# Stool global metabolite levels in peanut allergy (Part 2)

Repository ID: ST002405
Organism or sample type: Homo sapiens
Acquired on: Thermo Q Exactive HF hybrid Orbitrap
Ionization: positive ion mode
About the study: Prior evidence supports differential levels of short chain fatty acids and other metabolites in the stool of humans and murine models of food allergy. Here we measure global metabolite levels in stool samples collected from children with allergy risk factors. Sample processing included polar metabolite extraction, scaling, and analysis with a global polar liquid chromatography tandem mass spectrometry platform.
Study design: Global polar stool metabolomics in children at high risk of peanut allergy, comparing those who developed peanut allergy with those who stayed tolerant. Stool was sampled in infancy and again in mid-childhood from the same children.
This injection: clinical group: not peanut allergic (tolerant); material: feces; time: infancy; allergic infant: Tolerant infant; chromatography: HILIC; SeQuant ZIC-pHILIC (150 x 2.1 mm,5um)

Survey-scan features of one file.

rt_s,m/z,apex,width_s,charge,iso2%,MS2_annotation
204,432.2801,2.4e6,10,1,-,
204,535.4110,2.2e6,14,1,5,C31H55N2O5+
204,555.3100,1.3e6,14,1,-,
204,179.0638,9.7e5,10,-,-,
206,589.3021,7.8e7,14,1,-,
206,591.3171,6.2e7,12,1,-,
206,587.2872,1.6e7,14,1,-,
206,593.3323,1.5e7,10,1,3,
206,245.1858,4.4e6,10,1,-,
206,408.2230,3.3e6,10,1,-,C18H34NO9+
206,388.2536,3.3e6,10,1,8,
206,425.2643,1.6e6,14,-,-,
206,344.2793,1.1e6,12,1,-,
206,342.2638,1.0e6,12,1,-,
206,797.4686,1.0e6,16,1,12,
208,386.2898,4.4e7,12,1,1,C21H40NO5+
208,344.2278,4.3e6,8,1,7,C14H30O8 [M+NH4]+
208,328.2118,1.8e6,12,1,-,
210,201.1597,3.8e7,10,1,-,C10H20N2O2 [M+H]+
210,424.3054,3.2e7,10,1,-,
210,300.2017,2.7e6,10,1,-,
210,490.2832,1.7e6,8,1,-,
210,316.2476,1.4e6,10,1,-,
210,384.2741,9.2e5,11,1,-,
212,358.2586,5.7e6,10,1,-,
212,355.2630,2.2e6,12,1,-,
212,832.5935,1.1e6,8,1,-,
212,312.2161,9.8e5,10,1,-,
214,357.2382,1.6e7,10,1,1,C18H33N2O5+
214,326.1961,1.0e7,10,1,-,C17H28NO5+
214,373.1855,9.3e6,13,1,3,
214,229.1435,3.6e6,10,1,-,
214,383.2172,2.4e6,10,1,-,C19H31N2O6+
214,211.1329,2.4e6,10,1,-,C12H19O3+
214,314.2320,2.1e6,12,1,-,
214,193.1224,1.7e6,10,-,-,
214,834.6068,1.6e6,10,1,15,
214,402.2848,1.1e6,12,-,-,
214,256.1751,9.5e5,12,-,-,
214,187.0973,8.9e5,12,1,-,
215,426.3211,4.5e7,21,1,1,cholic acid; C24H40O5 [M+NH4]+
215,570.2756,3.4e7,13,1,3,C24H44NO14+
215,231.1702,3.2e6,23,1,-,C11H23N2O3+
215,373.2726,1.6e6,15,1,-,
215,286.1645,1.4e6,12,1,-,
217,635.3399,3.4e7,10,1,3,
217,652.3661,3.2e6,13,1,9,C30H50N7O9+
217,145.1337,2.9e6,23,-,-,
217,390.2110,1.1e6,13,-,-,
219,187.1441,2.2e8,23,1,-,N-(5-acetamidopentyl)acetamide; C9H18N2O2 [M+H]+
219,534.2923,7.5e7,19,1,2,C26H40N5O7+
219,551.3198,2.5e6,21,1,8,
219,522.2440,2.4e6,34,1,6,
219,192.1231,1.0e6,17,-,-,
221,551.3174,2.5e6,12,1,8,
229,268.1654,2.7e7,24,1,1,C13H22N3O3+
229,217.1548,1.2e6,31,-,-,
230,114.0916,1.1e7,16,-,-,
230,229.1543,1.3e6,45,-,-,
232,212.0952,2.8e6,17,-,-,
232,174.1126,1.5e6,21,1,-,
234,173.1285,8.9e7,27,1,-,N-(4-acetamidobutyl)acetamide; C8H16N2O2 [M+H]+
234,255.0649,2.5e6,16,1,-,
234,131.1182,1.3e6,21,-,-,C6H15N2O+
236,239.1025,1.5e6,17,1,-,C11H15N2O4+
237,141.1023,1.7e6,7,-,-,
237,100.0579,1.6e6,5,-,-,
237,100.0938,1.0e6,5,-,-,
239,192.0688,9.8e5,12,-,-,
242,100.0938,3.2e6,6,-,-,
242,100.0575,3.1e6,6,-,-,
242,141.1023,1.9e6,11,1,-,
246,556.2720,1.1e6,69,-,-,C26H39N5NaO7+
246,256.1660,1.0e6,33,-,-,
249,199.1440,2.1e8,18,1,-,
249,100.0579,4.9e6,10,1,-,
250,100.0761,8.4e8,23,1,-,
250,556.2761,1.3e6,53,1,-,C26H39N5NaO7+
252,100.0939,5.0e6,10,1,-,
252,101.0732,1.9e6,18,-,-,
254,100.0945,3.9e6,15,1,-,
254,141.1024,2.2e6,12,-,-,
255,100.0582,4.1e6,10,-,-,
258,100.0582,3.2e6,5,-,-,
258,100.0947,2.5e6,7,-,-,
266,217.1549,1.2e6,22,-,-,
266,657.3212,9.7e5,61,-,-,
268,190.0500,5.4e6,27,1,-,
268,192.0690,4.6e6,24,1,3,C7H14NO3S+
268,522.2461,1.8e6,31,-,-,
268,636.3428,1.6e6,39,1,-,
268,217.1551,1.1e6,14,-,-,
270,131.0818,3.0e6,14,1,-,
270,313.2470,1.0e6,47,-,-,C17H33N2O3+
273,89.0715,2.6e6,14,-,-,
278,313.2489,1.2e6,60,1,-,C17H33N2O3+
281,235.0528,1.5e6,12,-,-,
282,265.1183,1.3e6,33,-,-,Phenylacetylglutamine; C13H16N2O4 [M+H]+
284,318.2021,2.1e6,25,-,-,C14H28N3O5+
284,83.0610,1.2e6,11,-,-,
286,235.0543,1.9e6,15,1,-,
286,235.1860,1.2e6,9,-,-,
287,235.1191,5.2e8,31,1,-,C11H15N4O2+
287,199.1079,9.1e5,27,-,-,
289,236.1175,3.4e6,9,1,-,
290,235.1841,1.9e6,25,1,-,
292,97.0402,9.9e5,15,-,-,
293,154.0976,1.5e7,22,1,1,N-Acetylhistamine; C7H11N3O [M+H]+
293,209.0922,1.1e7,28,1,-,C10H13N2O3+
293,245.1495,1.4e6,49,-,-,C11H21N2O4+
293,235.0521,1.3e6,6,-,-,
293,248.1006,1.2e6,26,-,-,
294,226.1187,9.2e7,31,1,-,C10H16N3O3+
294,318.2022,1.9e6,13,1,-,C14H28N3O5+
296,204.1233,3.0e6,42,1,-,
301,69.0455,3.2e6,15,1,-,
301,235.0531,1.3e6,13,-,-,
303,153.0660,7.2e6,19,1,-,
303,232.1551,9.6e5,45,-,-,
308,203.1393,7.9e6,39,1,-,
308,238.1184,4.1e6,21,1,-,C11H16N3O3+
308,215.1393,1.9e6,42,1,-,
309,174.1126,1.1e7,41,1,-,
309,256.1477,9.0e5,26,-,-,
311,116.0710,1.3e6,18,-,-,
312,83.0610,1.1e6,183,-,-,
313,202.1804,2.3e6,31,1,-,
315,255.1451,2.0e7,24,1,1,C11H19N4O3+
317,151.0616,6.7e6,17,-,-,
317,222.0798,1.8e6,32,-,-,
317,251.1139,1.7e6,25,1,8,C11H15N4O3+
317,217.1185,1.5e6,34,1,-,
317,246.1701,8.9e5,33,-,-,
318,236.1169,1.0e6,12,-,-,
320,234.1342,1.3e6,39,-,-,
324,212.1030,6.6e7,24,1,-,
324,195.0766,1.2e7,22,1,-,
324,229.1548,6.1e6,40,1,-,
326,233.1501,3.5e6,35,1,-,
331,124.0396,1.5e8,26,1,-,
331,128.0709,4.7e6,75,1,-,C6H10NO2+
334,148.0971,1.6e6,19,-,-,
335,168.0658,3.5e6,16,1,-,
335,732.3283,1.9e6,136,-,-,C30H54NO19+
335,240.0867,1.2e6,25,1,-,
336,241.1182,1.6e6,34,1,-,C11H17N2O4+
338,113.0713,1.5e7,18,1,-,
338,206.0814,3.8e6,18,1,-,Indolelactic acid; C11H11NO3 [M+H]+
341,488.2624,9.2e5,64,-,-,
343,227.1634,9.5e5,12,-,-,
344,209.0923,5.7e6,32,1,-,C10H13N2O3+
344,154.0613,3.8e6,24,-,-,
344,184.1084,2.7e6,22,1,-,C8H14N3O2+
344,488.2581,9.8e5,52,-,-,
351,190.1075,1.5e8,33,1,-,
351,454.2018,4.7e6,18,-,-,
351,475.1783,2.1e6,37,-,-,
353,144.1021,7.3e6,31,-,-,
353,80.0501,4.2e6,115,-,-,
353,227.0418,1.1e6,15,1,-,
354,416.2012,2.2e6,26,1,-,
356,116.0709,2.6e7,20,1,-,
356,227.1657,1.2e6,22,1,-,
356,228.1006,1.1e6,16,-,-,
357,249.0845,1.9e6,44,1,-,
357,224.0923,1.2e6,29,-,-,
358,453.1980,5.9e7,34,1,-,C20H29N4O8+
358,134.0813,8.3e6,19,-,-,
358,167.0566,2.3e6,17,1,-,
358,229.1073,9.2e5,32,-,-,
360,386.1934,8.9e5,27,1,-,
361,227.1636,1.1e6,8,1,-,
365,244.1292,3.7e6,35,1,-,C10H18N3O4+
366,227.0402,1.2e6,36,-,-,
369,80.0502,4.6e6,235,-,-,
369,213.0872,3.6e6,22,1,-,
370,100.0762,4.7e7,29,1,-,
370,158.0813,1.1e7,35,1,-,
372,160.0969,8.5e7,29,1,-,
372,257.1131,1.4e7,17,1,-,C11H17N2O5+
372,187.0828,5.0e6,15,1,-,
372,146.0814,3.2e6,22,-,-,
372,142.0866,1.7e6,18,-,-,
380,242.1004,1.4e6,22,-,-,
381,189.1236,6.5e6,34,1,-,
381,167.0454,4.9e6,19,-,-,
381,174.0764,1.6e6,18,1,-,
381,446.2115,1.5e6,27,1,-,
383,220.1181,1.3e8,26,1,-,
383,176.0709,1.1e7,16,-,-,
383,150.1126,1.1e7,15,1,-,
383,217.1186,1.6e6,27,-,-,C9H17N2O4+
383,294.1534,9.1e5,33,1,-,
388,136.0619,1.3e7,18,1,-,C5H6N5+
388,260.1607,1.8e6,24,1,-,C11H22N3O4+
390,209.1034,6.6e7,23,1,-,
390,176.0918,2.4e7,23,1,-,
390,232.1180,1.1e7,20,1,-,
390,219.1344,3.3e6,38,-,-,
390,215.1393,2.5e6,23,1,-,C10H19N2O3+
